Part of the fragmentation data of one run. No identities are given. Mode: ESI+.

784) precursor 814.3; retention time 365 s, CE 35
strong (>30%): 324.9 486.9 505.0 652.1
medium (5-30%): 271.1 343.0 486.3 504.3
weak (<5%): 307.0 451.0

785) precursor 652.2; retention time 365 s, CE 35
strong (>30%): 289.0 325.0 486.9
medium (5-30%): 271.3 326.0 433.1 440.7 468.8 488.0 633.1

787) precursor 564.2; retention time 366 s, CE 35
strong (>30%): 255.0
medium (5-30%): 416.4 417.1
weak (<5%): 163.1 255.9 324.8

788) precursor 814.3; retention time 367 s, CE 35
strong (>30%): 324.9 486.9 652.0
medium (5-30%): 271.1 289.0 324.3 342.6 343.2 504.3 505.0

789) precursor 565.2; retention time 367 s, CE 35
strong (>30%): 255.0 416.9
medium (5-30%): 256.1
weak (<5%): 163.1 324.9 418.0

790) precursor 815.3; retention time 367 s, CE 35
strong (>30%): 324.9 486.8
medium (5-30%): 324.3 326.1 343.0 488.0 504.3 504.9 652.0 653.1

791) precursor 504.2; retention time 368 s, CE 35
strong (>30%): 148.1

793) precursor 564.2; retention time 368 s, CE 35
strong (>30%): 255.0 416.8
weak (<5%): 163.1 324.8

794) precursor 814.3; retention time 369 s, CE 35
strong (>30%): 325.1 486.9
medium (5-30%): 324.5 342.8 504.9 652.0
weak (<5%): 271.0 307.0 504.2 652.7

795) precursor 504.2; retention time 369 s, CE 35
strong (>30%): 148.1

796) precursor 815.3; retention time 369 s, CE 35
strong (>30%): 324.9 487.0 504.9
medium (5-30%): 324.3 326.1 342.8 486.3 488.0 505.9 652.0

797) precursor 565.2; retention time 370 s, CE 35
strong (>30%): 255.0 416.8
medium (5-30%): 256.0
weak (<5%): 163.0 325.2 418.0

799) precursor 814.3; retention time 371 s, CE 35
strong (>30%): 325.0 486.8 504.8
medium (5-30%): 289.0 324.2 343.0 652.1 738.6
weak (<5%): 306.7 488.0

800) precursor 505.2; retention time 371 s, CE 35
strong (>30%): 148.1 325.0 487.0
medium (5-30%): 149.1 163.0 343.0 486.4

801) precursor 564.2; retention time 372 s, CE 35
strong (>30%): 255.1 416.9
medium (5-30%): 163.1 325.0
weak (<5%): 237.0

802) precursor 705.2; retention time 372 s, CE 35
strong (>30%): 543.2
medium (5-30%): 544.2

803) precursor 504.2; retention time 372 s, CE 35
strong (>30%): 148.1
weak (<5%): 325.0 487.0

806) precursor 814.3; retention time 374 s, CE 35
strong (>30%): 324.9 486.8
medium (5-30%): 343.0 504.3 504.9 652.0 681.7
weak (<5%): 325.9 487.8 737.6

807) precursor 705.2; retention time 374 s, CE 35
strong (>30%): 543.2
medium (5-30%): 544.2

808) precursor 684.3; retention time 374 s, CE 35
strong (>30%): 486.9 504.9
medium (5-30%): 325.1 342.9 504.2
weak (<5%): 324.3

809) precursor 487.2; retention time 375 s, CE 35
strong (>30%): 151.8 163.0 324.8
medium (5-30%): 152.8 288.9 302.2 304.3 403.6 404.6
weak (<5%): 271.1

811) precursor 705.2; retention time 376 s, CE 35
strong (>30%): 543.2
medium (5-30%): 544.2

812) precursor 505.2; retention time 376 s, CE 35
strong (>30%): 148.1 324.8 343.0 486.8
medium (5-30%): 149.0 163.1 289.0 302.5
weak (<5%): 255.1 306.8

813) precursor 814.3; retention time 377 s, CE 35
strong (>30%): 324.9 486.9 504.9 652.1
medium (5-30%): 342.6 680.8 681.9 737.5 738.3 739.1

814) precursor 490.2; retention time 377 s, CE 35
strong (>30%): 148.1
weak (<5%): 302.4 378.1

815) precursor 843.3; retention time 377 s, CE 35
strong (>30%): 486.9 504.9 680.9
medium (5-30%): 288.9 324.8 467.2 505.7 597.9 604.3 621.0

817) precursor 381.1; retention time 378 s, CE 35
strong (>30%): 312.1
medium (5-30%): 201.1 219.1 311.4 313.0 314.0
weak (<5%): 310.1

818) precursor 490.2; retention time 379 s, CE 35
strong (>30%): 148.0

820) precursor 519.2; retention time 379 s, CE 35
strong (>30%): 177.1

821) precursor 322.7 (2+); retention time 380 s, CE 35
strong (>30%): 151.7
weak (<5%): 268.2

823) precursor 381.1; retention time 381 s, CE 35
strong (>30%): 312.0
medium (5-30%): 201.1 219.0 313.1 314.1

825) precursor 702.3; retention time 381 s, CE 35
strong (>30%): 243.2 302.2 342.5 504.4
medium (5-30%): 303.1 306.9 325.0 360.2 522.3 542.3

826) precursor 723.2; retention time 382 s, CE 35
strong (>30%): 381.2

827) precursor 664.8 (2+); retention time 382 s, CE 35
strong (>30%): 322.5 493.3
medium (5-30%): 311.4 324.6
weak (<5%): 503.4 642.6

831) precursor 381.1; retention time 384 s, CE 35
strong (>30%): 312.0
medium (5-30%): 201.1 219.1 311.3 313.0 314.1

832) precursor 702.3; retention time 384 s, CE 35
strong (>30%): 360.0 504.6 522.8
medium (5-30%): 302.2 344.8 360.7 508.1 522.0
weak (<5%): 304.5 342.5

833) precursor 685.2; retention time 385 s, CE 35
strong (>30%): 324.8 343.0 486.6 504.7 648.8
medium (5-30%): 271.1 289.1 325.5 434.4 666.9

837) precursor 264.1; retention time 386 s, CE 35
strong (>30%): 246.1
medium (5-30%): 228.1
weak (<5%): 200.2

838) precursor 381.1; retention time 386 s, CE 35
strong (>30%): 311.9
medium (5-30%): 201.1 219.1 313.0 314.0

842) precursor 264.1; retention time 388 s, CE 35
strong (>30%): 246.1
medium (5-30%): 228.1

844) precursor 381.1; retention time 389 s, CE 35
strong (>30%): 312.0
medium (5-30%): 201.1 219.2 311.0 313.1 314.1
weak (<5%): 204.1

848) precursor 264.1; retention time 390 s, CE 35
strong (>30%): 246.1
medium (5-30%): 228.1

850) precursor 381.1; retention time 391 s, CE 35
strong (>30%): 311.9
medium (5-30%): 201.1 219.1 313.1 314.1
weak (<5%): 204.1 310.1

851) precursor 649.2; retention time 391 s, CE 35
strong (>30%): 325.0 486.8
medium (5-30%): 271.0 288.8
weak (<5%): 207.1 223.3 225.1 343.2 485.8

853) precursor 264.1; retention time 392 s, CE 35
strong (>30%): 246.1
medium (5-30%): 228.2

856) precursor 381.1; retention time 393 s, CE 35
strong (>30%): 311.9
medium (5-30%): 201.1 219.1 313.0 314.1

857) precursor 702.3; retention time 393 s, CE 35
strong (>30%): 342.3 342.9 360.3 504.6
medium (5-30%): 325.2 486.9 521.7 522.8 573.2

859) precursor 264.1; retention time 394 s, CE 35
strong (>30%): 246.1
medium (5-30%): 228.1

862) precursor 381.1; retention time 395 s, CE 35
strong (>30%): 311.9
medium (5-30%): 313.0 314.1
weak (<5%): 201.1 219.0

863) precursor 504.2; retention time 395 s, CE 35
strong (>30%): 162.2
medium (5-30%): 144.0 161.3 325.1

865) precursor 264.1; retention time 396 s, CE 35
strong (>30%): 246.1
medium (5-30%): 228.1

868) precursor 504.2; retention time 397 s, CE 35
strong (>30%): 162.1
medium (5-30%): 144.1 161.1 325.2
weak (<5%): 324.6

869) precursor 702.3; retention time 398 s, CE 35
strong (>30%): 289.1 325.1 343.0 359.9 521.9 522.8
medium (5-30%): 375.3 409.2 504.0 570.5

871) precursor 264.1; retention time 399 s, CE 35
strong (>30%): 246.1
medium (5-30%): 228.1

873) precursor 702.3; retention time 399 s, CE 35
strong (>30%): 342.9 360.2 522.0
medium (5-30%): 243.1 360.9 378.1 504.8 522.7 570.9 668.3

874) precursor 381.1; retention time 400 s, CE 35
strong (>30%): 312.0
medium (5-30%): 201.1 219.1 311.4 313.0 314.1

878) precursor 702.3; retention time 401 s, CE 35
strong (>30%): 288.8 342.8 360.1 361.1 376.1 504.7
medium (5-30%): 271.1 370.1 522.8 570.6

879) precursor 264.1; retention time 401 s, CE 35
strong (>30%): 246.0
medium (5-30%): 228.2

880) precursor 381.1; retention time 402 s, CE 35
strong (>30%): 312.0
medium (5-30%): 313.0 314.0
weak (<5%): 201.0 219.1

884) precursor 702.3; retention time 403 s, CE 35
strong (>30%): 342.5 343.3 360.1 361.0 522.1 571.5
medium (5-30%): 374.5 504.0 504.7 522.8

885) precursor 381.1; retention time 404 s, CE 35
strong (>30%): 312.0
medium (5-30%): 219.1 313.0 314.0
weak (<5%): 201.1

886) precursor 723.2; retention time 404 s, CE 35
strong (>30%): 381.2

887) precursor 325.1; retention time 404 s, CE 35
strong (>30%): 268.2 288.9
medium (5-30%): 127.1 145.0 163.0 253.1 259.0 269.3 271.0 307.0

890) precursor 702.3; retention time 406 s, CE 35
strong (>30%): 324.8 342.5 343.2 358.3 359.3 360.1 504.2 521.3 522.1 522.7

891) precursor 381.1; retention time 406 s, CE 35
strong (>30%): 312.0
medium (5-30%): 313.0 314.1
weak (<5%): 201.1 219.2

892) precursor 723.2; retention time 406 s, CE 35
strong (>30%): 381.2
medium (5-30%): 554.0
weak (<5%): 359.3 703.5

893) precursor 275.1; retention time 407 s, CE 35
strong (>30%): 138.1 152.1
medium (5-30%): 94.1 114.2 139.1 231.2
weak (<5%): 96.1 153.1 187.2

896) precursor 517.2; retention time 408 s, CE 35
strong (>30%): 175.2

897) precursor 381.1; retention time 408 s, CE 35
strong (>30%): 312.0
medium (5-30%): 311.2 313.0 314.0
weak (<5%): 175.1 201.1 219.1

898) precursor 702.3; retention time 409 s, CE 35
strong (>30%): 342.8 359.4 360.2 365.3
medium (5-30%): 226.1 325.0 358.1 361.2 504.7 539.4

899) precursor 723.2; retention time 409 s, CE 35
strong (>30%): 358.2 381.2
medium (5-30%): 359.2 558.6 559.3 560.4 601.4
weak (<5%): 360.2 637.2 703.3

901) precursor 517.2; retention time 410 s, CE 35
strong (>30%): 175.2
medium (5-30%): 174.1

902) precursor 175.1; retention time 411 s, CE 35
strong (>30%): 112.0 129.0
medium (5-30%): 113.2 157.1
weak (<5%): 70.2 115.2 116.1 130.1 139.9 158.2

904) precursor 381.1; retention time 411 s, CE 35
strong (>30%): 312.0
medium (5-30%): 311.2 313.1 314.0
weak (<5%): 175.2 201.1 219.2

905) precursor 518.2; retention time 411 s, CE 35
strong (>30%): 175.1
medium (5-30%): 174.1
weak (<5%): 176.2

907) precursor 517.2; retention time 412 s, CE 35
strong (>30%): 174.1
medium (5-30%): 175.2

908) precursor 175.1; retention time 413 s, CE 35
strong (>30%): 112.1 128.1 129.1
medium (5-30%): 157.2
weak (<5%): 70.1 113.2 130.1 158.2

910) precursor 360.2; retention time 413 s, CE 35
strong (>30%): 270.2 324.2 324.9 342.2 343.0
medium (5-30%): 223.2 271.1 289.1 294.2 341.1

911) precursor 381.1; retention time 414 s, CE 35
strong (>30%): 312.0
medium (5-30%): 174.1 313.0 314.0
weak (<5%): 250.2 362.2 363.2

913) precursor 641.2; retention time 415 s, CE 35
strong (>30%): 383.2 512.2
medium (5-30%): 384.3 494.2 513.2 623.2
weak (<5%): 225.1 423.1 552.1 624.3

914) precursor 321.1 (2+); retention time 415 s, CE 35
strong (>30%): 130.1 193.2 256.6 257.4 312.5 383.1 512.2
medium (5-30%): 289.8 384.2 385.3

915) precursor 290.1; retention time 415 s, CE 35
strong (>30%): 161.1
medium (5-30%): 143.1 162.1 201.1 272.2
weak (<5%): 90.1 175.2

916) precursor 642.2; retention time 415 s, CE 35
strong (>30%): 383.2 512.2
medium (5-30%): 384.2 385.2 513.2 514.2 623.2
weak (<5%): 423.2 494.2 624.3

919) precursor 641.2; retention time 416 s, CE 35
strong (>30%): 383.2 512.2
medium (5-30%): 384.2 494.2 513.1 623.2
weak (<5%): 423.3 552.3 624.3

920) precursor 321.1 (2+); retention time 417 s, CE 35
strong (>30%): 193.1
medium (5-30%): 130.2 158.1 176.1 256.7 289.7 304.0 312.6 383.1 512.2

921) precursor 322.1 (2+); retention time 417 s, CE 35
strong (>30%): 193.1
medium (5-30%): 130.2 158.1 176.1 194.1 256.7 304.1 312.6 383.1 512.2

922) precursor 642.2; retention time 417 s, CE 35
strong (>30%): 383.2 512.2
medium (5-30%): 384.2 385.3 494.2 513.2 514.2 623.2 624.2
weak (<5%): 423.2

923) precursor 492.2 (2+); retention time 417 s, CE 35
strong (>30%): 321.2 641.2
medium (5-30%): 324.9 642.3
weak (<5%): 288.9 312.1 330.2 342.8 383.2 512.2

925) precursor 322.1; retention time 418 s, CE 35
strong (>30%): 193.1
medium (5-30%): 158.1 176.1 194.2 233.1 256.7 304.2
weak (<5%): 130.1 175.1 312.5

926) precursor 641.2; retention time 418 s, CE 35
strong (>30%): 383.2 512.2
medium (5-30%): 384.2 494.2 513.2 623.2
weak (<5%): 423.1 624.3

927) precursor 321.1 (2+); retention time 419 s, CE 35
strong (>30%): 193.1
medium (5-30%): 158.2 176.0 233.1 256.7 304.1
weak (<5%): 130.1 175.0 312.4 383.3

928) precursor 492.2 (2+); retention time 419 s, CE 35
strong (>30%): 321.3 641.2
medium (5-30%): 325.0 330.1 642.3
weak (<5%): 289.0 312.3 343.0 512.3

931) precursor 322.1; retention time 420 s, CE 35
strong (>30%): 193.1
medium (5-30%): 158.0 176.0 194.2 304.1
weak (<5%): 130.1 175.1 233.1 256.8 312.5

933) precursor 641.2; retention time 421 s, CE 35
strong (>30%): 383.2 512.3
medium (5-30%): 384.2 494.3 513.2 623.3
weak (<5%): 225.1 423.0 552.2 624.3

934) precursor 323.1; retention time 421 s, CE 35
strong (>30%): 193.1
medium (5-30%): 158.1 176.1 194.1 304.1
weak (<5%): 175.1 195.2 233.1

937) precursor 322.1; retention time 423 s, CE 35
strong (>30%): 193.1
medium (5-30%): 158.1 176.1 194.1 304.1
weak (<5%): 130.1 175.2 233.1 256.9

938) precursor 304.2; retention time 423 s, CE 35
strong (>30%): 175.1
medium (5-30%): 176.3 215.1 286.3
weak (<5%): 90.1 157.2

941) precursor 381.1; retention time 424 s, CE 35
strong (>30%): 312.0
medium (5-30%): 311.2 313.0 314.1

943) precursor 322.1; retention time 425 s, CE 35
strong (>30%): 193.1
medium (5-30%): 158.0 176.1 194.1 233.2
weak (<5%): 130.0 175.2 256.7 304.3

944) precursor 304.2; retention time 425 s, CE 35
strong (>30%): 175.1
medium (5-30%): 176.2 215.2 286.3
weak (<5%): 157.1

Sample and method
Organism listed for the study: Glycine max
Mass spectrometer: LTQ-FT (Thermo Fisher Scientific)
Sample: organism: Glycine max; tissue: green seed; cultivar: Koitozairai
Project: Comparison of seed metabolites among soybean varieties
